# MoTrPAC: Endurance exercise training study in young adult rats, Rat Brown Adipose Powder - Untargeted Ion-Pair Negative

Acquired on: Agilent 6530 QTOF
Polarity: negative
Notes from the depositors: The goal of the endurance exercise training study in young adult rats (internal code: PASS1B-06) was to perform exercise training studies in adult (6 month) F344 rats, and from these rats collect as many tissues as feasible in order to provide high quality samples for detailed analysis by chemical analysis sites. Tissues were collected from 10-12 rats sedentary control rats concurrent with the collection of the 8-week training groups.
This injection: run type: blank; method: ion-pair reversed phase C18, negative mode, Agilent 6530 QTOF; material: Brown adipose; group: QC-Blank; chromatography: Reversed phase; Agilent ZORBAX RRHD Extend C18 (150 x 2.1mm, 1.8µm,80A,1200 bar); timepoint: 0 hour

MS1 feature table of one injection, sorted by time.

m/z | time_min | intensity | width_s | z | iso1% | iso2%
395.249 | 15.47 | 3.8e3 | 5 | - | - | -
457.401 | 15.48 | 3.5e3 | 5 | 1 | 38 | -
439.274 | 15.52 | 2.6e3 | 5 | - | - | -
769.275 | 15.53 | 3.9e3 | 4 | 1 | 31 | -
854.252 | 15.53 | 2.6e3 | 5 | - | - | -
939.231 | 15.53 | 1.9e3 | 5 | - | - | -
1024.210 | 15.53 | 1.9e3 | 5 | - | - | -
743.445 | 15.55 | 3.8e3 | 6 | 1 | 33 | -
526.458 | 15.55 | 3.2e3 | 6 | 1 | 29 | -
529.434 | 15.55 | 3.0e3 | 5 | - | - | -
483.301 | 15.55 | 2.6e3 | 6 | - | - | -
1080.949 | 15.55 | 2.2e3 | 103 | - | - | -
1109.187 | 15.55 | 1.7e3 | 4 | - | - | -
424.391 | 15.57 | 2.4e3 | 6 | - | - | -
618.301 | 15.57 | 1.7e3 | 94 | - | - | -
527.326 | 15.57 | 1.5e3 | 6 | - | - | -
464.288 | 15.58 | 2.8e3 | 8 | 1 | 37 | -
341.318 | 15.58 | 2.6e3 | 5 | - | - | -
401.338 | 15.60 | 2.1e3 | 5 | - | - | -
125.985 | 15.60 | 1.5e3 | 14 | - | - | -
520.314 | 15.62 | 3.3e3 | 8 | 1 | 43 | -
737.487 | 15.62 | 2.7e3 | 4 | 1 | 59 | -
377.236 | 15.62 | 1.8e3 | 5 | - | - | -
609.278 | 15.62 | 1.5e3 | 5 | - | - | -
699.385 | 15.65 | 2.7e3 | 6 | 1 | 31 | -
537.284 | 15.65 | 2.3e3 | 5 | - | - | -
365.236 | 15.67 | 2.3e3 | 5 | - | - | -
62.988 | 15.67 | 2.2e3 | 49 | - | - | -
391.307 | 15.67 | 1.5e3 | 27 | - | - | -
361.237 | 15.68 | 3.5e3 | 6 | - | - | -
869.554 | 15.68 | 3.5e3 | 11 | 1 | 60 | -
364.211 | 15.68 | 3.3e3 | 4 | - | - | -
595.321 | 15.70 | 1.7e3 | 3 | - | - | -
491.324 | 15.73 | 2.2e3 | 42 | 1 | 39 | -
508.309 | 15.73 | 1.7e3 | 6 | - | - | -
812.002 | 15.75 | 2.3e3 | 109 | - | - | -
441.322 | 15.75 | 1.6e3 | 7 | - | - | -
867.537 | 15.77 | 2.1e3 | 13 | - | - | -
496.307 | 15.82 | 2.1e3 | 67 | - | - | -
1168.701 | 15.82 | 1.7e3 | 111 | - | - | -
390.312 | 15.85 | 3.3e3 | 145 | - | - | -
995.972 | 15.85 | 2.9e3 | 77 | - | - | -
267.233 | 15.85 | 2.1e3 | 11 | - | - | -
570.329 | 15.85 | 1.7e3 | 46 | - | - | -
391.301 | 15.85 | 1.7e3 | 11 | - | - | -
701.399 | 15.87 | 1.9e3 | 5 | - | - | -
1083.723 | 15.87 | 1.8e3 | 110 | - | - | -
715.415 | 15.92 | 2.7e3 | 6 | - | - | -
1151.911 | 15.92 | 1.8e3 | 100 | - | - | -
994.589 | 15.92 | 1.8e3 | 4 | 1 | 54 | -
528.474 | 15.93 | 1.6e3 | 10 | 1 | 43 | -
919.023 | 15.93 | 1.5e3 | 138 | - | - | -
562.360 | 15.98 | 4.0e3 | 10 | 1 | 28 | -
565.287 | 15.98 | 2.0e3 | 5 | - | - | -
500.263 | 15.98 | 1.9e3 | 6 | - | - | -
835.554 | 15.98 | 1.8e3 | 5 | 1 | 51 | -
499.363 | 15.98 | 1.5e3 | 7 | - | - | -
437.268 | 16.00 | 3.0e3 | 7 | 1 | 32 | -
441.249 | 16.00 | 2.0e3 | 5 | - | - | -
998.746 | 16.00 | 1.9e3 | 83 | - | - | -
840.285 | 16.02 | 2.4e3 | 6 | 1 | 35 | -
925.261 | 16.02 | 1.8e3 | 8 | 1 | 67 | -
1180.193 | 16.02 | 1.7e3 | 5 | - | - | -
869.066 | 16.02 | 1.5e3 | 78 | - | - | -
582.379 | 16.03 | 3.8e3 | 8 | 1 | 40 | -
670.331 | 16.03 | 2.9e3 | 6 | - | - | -
125.983 | 16.03 | 2.1e3 | 14 | - | - | -
755.307 | 16.03 | 1.9e3 | 6 | - | - | -
1095.219 | 16.03 | 1.6e3 | 8 | - | - | -
1010.239 | 16.03 | 1.6e3 | 6 | - | - | -
495.301 | 16.05 | 2.5e3 | 140 | - | - | -
826.017 | 16.05 | 2.3e3 | 132 | - | - | -
827.786 | 16.05 | 2.1e3 | 80 | - | - | -
585.528 | 16.07 | 3.9e3 | 7 | 1 | 43 | -
434.170 | 16.07 | 2.7e3 | 8 | - | - | -
425.188 | 16.08 | 2.9e3 | 8 | - | - | -
615.458 | 16.08 | 1.9e3 | 5 | - | - | -
1123.998 | 16.10 | 2.1e3 | 31 | - | - | -
528.474 | 16.13 | 2.1e3 | 7 | - | - | -
742.809 | 16.13 | 1.7e3 | 112 | - | - | -
732.454 | 16.18 | 2.7e3 | 7 | 1 | 37 | -
669.458 | 16.18 | 2.2e3 | 5 | 1 | 63 | -
1124.209 | 16.22 | 4.2e3 | 80 | - | - | -
463.161 | 16.22 | 1.7e3 | 5 | - | - | -
913.768 | 16.23 | 1.9e3 | 90 | - | - | -
316.152 | 16.23 | 1.6e3 | 78 | - | - | -
954.254 | 16.28 | 3.4e3 | 76 | - | - | -
1039.231 | 16.30 | 3.8e3 | 84 | - | - | -
459.327 | 16.30 | 1.6e3 | 6 | - | - | -
896.979 | 16.37 | 2.1e3 | 120 | - | - | -
391.291 | 16.40 | 3.2e3 | 5 | - | - | -
443.247 | 16.43 | 2.9e3 | 7 | 1 | 38 | -
869.278 | 16.43 | 2.4e3 | 17 | - | - | -
225.995 | 16.43 | 1.5e3 | 37 | - | - | -
467.287 | 16.45 | 4.1e3 | 6 | 1 | 46 | 21
506.243 | 16.45 | 1.7e3 | 6 | - | - | -
358.199 | 16.52 | 1.5e3 | 75 | - | - | -
658.836 | 16.55 | 2.0e3 | 94 | - | - | -
685.491 | 16.58 | 1.9e3 | 9 | 1 | 40 | -
748.487 | 16.60 | 3.5e3 | 9 | 1 | 47 | -
459.328 | 16.62 | 4.0e3 | 6 | 1 | 31 | -
716.460 | 16.62 | 2.6e3 | 8 | 1 | 35 | -
98.956 | 16.63 | 1.7e3 | 14 | - | - | -
572.312 | 16.65 | 3.2e3 | 10 | 1 | 46 | -
492.320 | 16.67 | 3.8e3 | 26 | - | - | -
886.579 | 16.67 | 2.2e3 | 34 | - | - | -
403.303 | 16.70 | 1.5e3 | 45 | - | - | -
392.976 | 16.72 | 1.8e3 | 44 | - | - | -
415.328 | 16.80 | 2.5e3 | 10 | - | - | -
590.392 | 16.80 | 2.3e3 | 15 | - | - | -
762.539 | 16.80 | 2.2e3 | 17 | - | - | -
762.581 | 16.82 | 3.2e3 | 27 | - | - | -
743.643 | 16.82 | 1.7e3 | 19 | - | - | -
794.542 | 16.85 | 4.2e3 | 29 | - | - | -
817.576 | 16.87 | 2.3e3 | 18 | - | - | -
369.302 | 16.88 | 2.7e3 | 6 | - | - | -
859.582 | 16.88 | 1.6e3 | 10 | - | - | -
879.659 | 16.93 | 1.6e3 | 34 | - | - | -
626.548 | 16.95 | 3.2e3 | 46 | - | - | -
876.671 | 16.96 | 1.6e3 | 7 | - | - | -
762.570 | 16.98 | 2.7e3 | 12 | - | - | -
573.857 | 16.98 | 1.7e3 | 39 | - | - | -
759.568 | 16.98 | 1.5e3 | 30 | 1 | 50 | -
802.619 | 17.00 | 2.5e3 | 8 | - | - | -
860.594 | 17.03 | 2.9e3 | 32 | - | - | -
453.220 | 17.06 | 3.6e3 | 7 | - | - | -
1029.873 | 17.06 | 2.6e3 | 9 | 1 | 79 | 49
532.249 | 17.06 | 2.0e3 | 4 | - | - | -
671.521 | 17.06 | 1.9e3 | 5 | - | - | -
535.223 | 17.06 | 1.7e3 | 6 | - | - | -
1011.864 | 17.08 | 3.4e3 | 8 | 1 | 58 | 37
613.559 | 17.08 | 2.9e3 | 9 | 1 | 59 | -
529.274 | 17.08 | 1.6e3 | 5 | - | - | -
844.555 | 17.10 | 2.3e3 | 22 | - | - | -
781.562 | 17.10 | 1.9e3 | 22 | - | - | -
462.200 | 17.10 | 1.7e3 | 10 | - | - | -
848.535 | 17.10 | 1.6e3 | 10 | - | - | -
722.514 | 17.10 | 1.5e3 | 43 | - | - | -
963.492 | 17.10 | 1.5e3 | 48 | - | - | -
817.579 | 17.11 | 2.6e3 | 9 | - | - | -
847.573 | 17.11 | 2.6e3 | 50 | - | - | -
948.554 | 17.11 | 1.9e3 | 38 | - | - | -
729.514 | 17.13 | 1.6e3 | 5 | - | - | -
494.328 | 17.15 | 2.7e3 | 7 | - | - | -
299.153 | 17.16 | 1.8e3 | 11 | - | - | -
309.279 | 17.20 | 2.2e3 | 6 | - | - | -
921.530 | 17.20 | 1.9e3 | 40 | - | - | -
383.316 | 17.21 | 1.9e3 | 7 | - | - | -
947.547 | 17.21 | 1.8e3 | 38 | - | - | -
1020.602 | 17.21 | 1.6e3 | 6 | - | - | -
762.539 | 17.23 | 2.8e3 | 11 | - | - | -
959.632 | 17.23 | 2.7e3 | 40 | - | - | -
960.620 | 17.23 | 1.6e3 | 7 | - | - | -
762.583 | 17.25 | 4.4e3 | 11 | - | - | -
860.597 | 17.25 | 3.0e3 | 12 | - | - | -
900.599 | 17.25 | 1.7e3 | 12 | - | - | -
214.181 | 17.26 | 2.4e3 | 19 | - | - | -
1104.466 | 17.26 | 1.9e3 | 60 | - | - | -
801.683 | 17.26 | 1.7e3 | 46 | - | - | -
860.549 | 17.28 | 2.3e3 | 11 | - | - | -
713.624 | 17.28 | 2.1e3 | 34 | - | - | -
841.574 | 17.28 | 1.8e3 | 29 | - | - | -
878.655 | 17.30 | 2.5e3 | 38 | - | - | -
799.685 | 17.31 | 2.7e3 | 27 | - | - | -
904.529 | 17.31 | 2.3e3 | 43 | - | - | -
878.557 | 17.33 | 1.8e3 | 26 | - | - | -
148.970 | 17.33 | 1.5e3 | 6 | - | - | -
813.598 | 17.33 | 1.5e3 | 19 | - | - | -
851.560 | 17.33 | 1.5e3 | 15 | - | - | -
821.631 | 17.36 | 1.6e3 | 16 | - | - | -
762.581 | 17.40 | 3.4e3 | 7 | - | - | -
847.531 | 17.40 | 2.8e3 | 49 | - | - | -
931.587 | 17.40 | 2.0e3 | 36 | - | - | -
598.517 | 17.41 | 2.8e3 | 18 | - | - | -
745.606 | 17.41 | 1.7e3 | 10 | - | - | -
775.563 | 17.45 | 2.0e3 | 9 | - | - | -
390.001 | 17.48 | 2.5e3 | 94 | - | - | -
